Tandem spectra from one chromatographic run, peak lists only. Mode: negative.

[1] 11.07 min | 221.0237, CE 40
    59.0139 = 5
    59.9582 = 2
    89.0027 = 10
    142.9254 = 3
    221.0238 = 100

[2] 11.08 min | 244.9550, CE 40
    142.9254 = 100
    143.9251 = 8
    244.9556 = 48

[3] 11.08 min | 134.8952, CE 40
    80.9670 = 1
    99.9260 = 6
    117.9191 = 1
    134.8951 = 100

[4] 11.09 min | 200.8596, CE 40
    59.0141 = 6
    99.9262 = 100
    200.8598 = 67

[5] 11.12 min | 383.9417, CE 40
    55.6645 = 23
    59.0141 = 100
    60.1361 = 24
    78.5259 = 26
    114.6573 = 25
    153.1421 = 24
    154.4151 = 30
    159.2817 = 24
    235.9743 = 36

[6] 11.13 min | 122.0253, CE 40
    66.0351 = 34
    73.0673 = 15
    94.0302 = 100
    122.0249 = 84

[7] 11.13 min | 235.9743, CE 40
    59.0140 = 100
    191.9846 = 8
    235.9743 = 5

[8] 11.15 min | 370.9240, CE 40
    59.0140 = 100
    153.0319 = 26
    195.2190 = 29
    302.2954 = 38
    302.7835 = 29

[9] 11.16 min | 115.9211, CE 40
    99.9262 = 41
    115.9211 = 100

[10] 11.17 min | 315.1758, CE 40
    114.9343 = 41
    116.9286 = 44
    129.8970 = 30
    215.2024 = 28
    315.1757 = 100

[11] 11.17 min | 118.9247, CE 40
    63.9010 = 1
    99.9259 = 2
    101.9243 = 5
    118.9247 = 100

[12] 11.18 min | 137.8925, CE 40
    50.6492 = 12
    54.1297 = 13
    55.8723 = 14
    64.6706 = 15
    85.2493 = 15
    137.8919 = 100

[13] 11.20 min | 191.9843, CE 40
    59.0141 = 100
    60.6668 = 4
    62.4054 = 4
    107.9268 = 7

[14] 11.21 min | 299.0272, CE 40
    74.0660 = 17
    101.1302 = 15
    101.8739 = 15
    115.0381 = 14
    150.9892 = 21
    199.8523 = 22
    266.9660 = 22
    282.9967 = 60
    299.0266 = 100

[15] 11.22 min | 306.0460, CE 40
    101.1350 = 14
    130.0180 = 23
    131.0140 = 18
    174.0247 = 100
    175.0209 = 72
    244.0312 = 17
    272.2571 = 15
    288.0348 = 81
    289.0320 = 14
    306.0424 = 20

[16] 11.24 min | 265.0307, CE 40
    54.9602 = 8
    56.0498 = 7
    80.9649 = 9
    131.0140 = 22
    133.0095 = 100
    142.9252 = 26
    218.8126 = 8
    221.0241 = 22
    262.9388 = 8
    265.0309 = 27

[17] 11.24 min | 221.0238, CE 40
    56.0152 = 2
    59.0139 = 4
    79.9563 = 2
    83.8957 = 2
    87.0067 = 3
    89.0025 = 11
    177.0167 = 3
    221.0238 = 100

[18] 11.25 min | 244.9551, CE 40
    142.9254 = 100
    143.9253 = 6
    244.9555 = 47

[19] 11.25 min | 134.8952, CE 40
    99.9262 = 6
    117.9197 = 1
    134.8951 = 100

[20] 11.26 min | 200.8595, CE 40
    59.0141 = 5
    99.9261 = 100
    200.8598 = 71

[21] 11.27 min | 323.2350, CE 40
    58.0300 = 15
    72.1000 = 10
    142.9254 = 34
    170.1187 = 25
    172.9399 = 10
    182.2308 = 11
    198.1520 = 13
    242.8686 = 12
    277.2288 = 12
    289.2545 = 11
    305.2225 = 25
    323.2345 = 100

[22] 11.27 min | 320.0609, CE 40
    52.4790 = 59
    72.4020 = 59
    121.7402 = 64
    143.1078 = 100
    150.2213 = 62
    296.1083 = 65

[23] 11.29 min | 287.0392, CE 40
    86.9698 = 29
    142.9248 = 72
    279.1162 = 35
    287.0396 = 100

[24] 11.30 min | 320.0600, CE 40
    57.4997 = 50
    59.0138 = 58
    61.7612 = 52
    90.2095 = 64
    135.2944 = 58
    137.6512 = 59
    143.1074 = 100

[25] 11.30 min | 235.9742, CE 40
    59.0140 = 100
    191.9846 = 8
    235.9741 = 5

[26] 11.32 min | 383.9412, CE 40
    59.0141 = 100
    94.0051 = 16
    164.8230 = 16
    191.8723 = 19
    235.9749 = 22
    366.2809 = 16

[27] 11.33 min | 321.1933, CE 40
    76.9703 = 51
    84.8777 = 14
    142.9255 = 43
    267.0151 = 15
    303.1826 = 37
    321.1951 = 100

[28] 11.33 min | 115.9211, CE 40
    99.9261 = 41
    115.9211 = 100

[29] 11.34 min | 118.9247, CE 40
    99.9261 = 2
    101.9244 = 4
    101.9309 = 1
    102.9301 = 1
    118.9247 = 100

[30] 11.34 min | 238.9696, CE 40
    59.0141 = 100
    60.0171 = 5
    116.9287 = 33
    129.9043 = 5
    152.9317 = 7
    189.1547 = 6
    194.9061 = 10

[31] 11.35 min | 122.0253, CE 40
    50.9855 = 12
    66.0351 = 41
    94.0304 = 100
    122.0253 = 84

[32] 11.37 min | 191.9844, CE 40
    59.0141 = 100
    107.9266 = 6

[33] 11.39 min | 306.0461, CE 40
    130.0172 = 26
    131.0137 = 23
    174.0245 = 97
    175.0210 = 62
    213.0188 = 15
    264.2509 = 15
    288.0369 = 100
    306.0458 = 31

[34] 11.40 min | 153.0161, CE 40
    86.9667 = 5
    88.9694 = 6
    133.0099 = 100
    153.0161 = 24

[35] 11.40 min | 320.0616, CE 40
    58.9939 = 83
    113.9305 = 89
    154.0274 = 95
    170.1370 = 88
    189.9542 = 88
    197.7689 = 100
    206.1732 = 92

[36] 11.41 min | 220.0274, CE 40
    88.0060 = 5
    89.0026 = 10
    117.9289 = 4
    143.9257 = 6
    176.0198 = 2
    202.0162 = 2
    220.0273 = 100

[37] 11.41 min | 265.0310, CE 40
    70.9658 = 7
    80.9654 = 12
    119.8478 = 9
    131.0140 = 20
    133.0093 = 100
    142.9254 = 25
    221.0239 = 22
    248.9922 = 8
    265.0320 = 30

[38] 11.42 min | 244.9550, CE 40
    142.9254 = 100
    143.9250 = 9
    244.9554 = 51

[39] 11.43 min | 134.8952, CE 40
    99.9262 = 6
    117.9190 = 1
    134.8951 = 100

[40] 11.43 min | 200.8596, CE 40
    59.0141 = 4
    99.9262 = 100
    100.9263 = 4
    200.8598 = 67

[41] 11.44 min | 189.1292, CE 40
    99.9258 = 12
    107.1107 = 9
    130.9451 = 11
    189.1292 = 100

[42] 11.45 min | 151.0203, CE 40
    68.8923 = 8
    131.0145 = 100
    132.0138 = 41
    136.0169 = 22
    151.0223 = 8

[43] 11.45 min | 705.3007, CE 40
    79.9709 = 74
    85.0298 = 85
    96.9016 = 78
    103.0406 = 87
    403.3672 = 100

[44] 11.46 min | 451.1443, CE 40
    82.0149 = 24
    99.9262 = 66
    115.9213 = 24
    116.9292 = 100
    172.9545 = 22
    204.8157 = 24
    302.2903 = 40

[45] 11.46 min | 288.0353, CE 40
    66.2770 = 25
    142.9258 = 33
    288.0360 = 100

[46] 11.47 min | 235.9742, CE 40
    59.0140 = 100
    191.9846 = 8
    235.9743 = 5

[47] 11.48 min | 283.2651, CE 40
    156.8071 = 1
    283.2651 = 100

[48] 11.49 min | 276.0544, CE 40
    130.0174 = 86
    131.0139 = 100
    138.0224 = 12
    142.9261 = 11
    144.0332 = 39
    145.0294 = 39
    149.1195 = 11
    232.0466 = 22
    243.8500 = 12
    244.0294 = 12
    258.0436 = 12
    261.8646 = 13
    276.0547 = 49

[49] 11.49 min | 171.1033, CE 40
    114.9344 = 9
    171.1032 = 100

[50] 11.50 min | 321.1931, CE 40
    76.9702 = 56
    87.9159 = 13
    122.9498 = 11
    142.9253 = 23
    146.0541 = 14
    160.0440 = 12
    161.8929 = 11
    184.8458 = 13
    303.1817 = 50
    305.1603 = 16
    321.1922 = 100

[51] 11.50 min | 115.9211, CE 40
    99.9261 = 40
    115.9210 = 100

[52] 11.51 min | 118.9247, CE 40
    99.9264 = 3
    101.9242 = 4
    101.9307 = 1
    102.1240 = 1
    102.9301 = 1
    118.9247 = 100

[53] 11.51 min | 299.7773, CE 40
    64.1546 = 19
    90.2147 = 17
    142.1079 = 15
    199.8520 = 100
    299.7774 = 58

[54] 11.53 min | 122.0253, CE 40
    66.0351 = 33
    94.0303 = 100
    108.9630 = 11
    122.0249 = 86

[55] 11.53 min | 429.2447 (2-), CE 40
    83.7645 = 61
    87.0700 = 61
    104.6676 = 61
    114.1717 = 57
    119.8693 = 51
    120.0130 = 100
    163.0754 = 57
    166.3825 = 63
    198.8412 = 50
    213.5878 = 55
    264.4708 = 59
    398.1409 = 62
    721.1278 = 63
    818.1825 = 75

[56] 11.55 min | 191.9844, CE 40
    59.0141 = 100
    64.7263 = 4
    114.1738 = 4

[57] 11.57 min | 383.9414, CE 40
    55.6855 = 23
    56.3160 = 29
    59.0141 = 100
    61.2503 = 22
    74.5026 = 28
    94.5529 = 26
    98.7177 = 23
    202.8564 = 27
    235.9745 = 54

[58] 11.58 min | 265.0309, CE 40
    75.9325 = 6
    96.9655 = 6
    118.8652 = 8
    131.0143 = 24
    133.0095 = 100
    142.9255 = 22
    221.0245 = 17
    265.0308 = 25

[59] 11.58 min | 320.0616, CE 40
    57.8439 = 69
    67.2098 = 61
    87.6355 = 72
    98.9901 = 65
    117.5575 = 71
    131.7036 = 65
    167.8939 = 67
    174.0253 = 100
    202.3711 = 70

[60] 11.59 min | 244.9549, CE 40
    142.9253 = 100
    143.9258 = 8
    244.9554 = 47

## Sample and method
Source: Mus musculus
MS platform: Thermo Q Exactive HF hybrid Orbitrap
Sample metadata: material: anterior cingulate cortex; genotype: Shank3b knockout; treatment: KO; sample source: Anterior Cingulate Cortex; chromatography: Reversed phase; Thermo Hypersil GOLD aQ (100 x 2.1mm,1.9um)
Data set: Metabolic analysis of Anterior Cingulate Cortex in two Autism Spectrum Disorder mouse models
